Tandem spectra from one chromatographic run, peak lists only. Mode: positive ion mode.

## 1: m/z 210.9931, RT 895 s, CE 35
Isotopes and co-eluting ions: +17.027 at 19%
<Mz>43.018 53.034 54.900 55.054 67.054 79.054 81.070 95.085 128.954 177.025 182.837</Mz>
<I>897 482 440 999 651 428 966 860 452 486 618</I>

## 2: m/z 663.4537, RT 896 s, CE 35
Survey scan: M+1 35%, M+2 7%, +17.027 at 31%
<Mz>147.117 251.047 307.110 327.056 327.078 383.140 439.168 439.203 495.222 495.266 551.283 551.328 607.391 663.453</Mz>
<I>27 65 39 32 666 818 30 806 24 999 24 320 322 204</I>

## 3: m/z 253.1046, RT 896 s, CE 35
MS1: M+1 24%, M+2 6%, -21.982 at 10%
<Mz>59.049 86.945 127.956 128.956 145.966 146.966 147.973 169.983 187.977 188.977 205.987 206.987 238.081 253.104</Mz>
<I>122 346 365 634 543 679 123 113 174 451 163 258 303 999</I>

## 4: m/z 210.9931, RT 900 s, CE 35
<Mz>67.054 72.090 77.034 98.943 150.951 168.087</Mz>
<I>953 999 877 892 871 895</I>

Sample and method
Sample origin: Homo sapiens
Instrument: Thermo Orbitrap Fusion Lumos Tribrid
Sample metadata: treatment: CD19 CAR T cell therapy; clinical group: leukemia, short-term responder to CD19 CAR T therapy; method: HILIC positive; time: day 28 after CAR T infusion; material: bone marrow serum; sample source: Bone marrow serum
Project: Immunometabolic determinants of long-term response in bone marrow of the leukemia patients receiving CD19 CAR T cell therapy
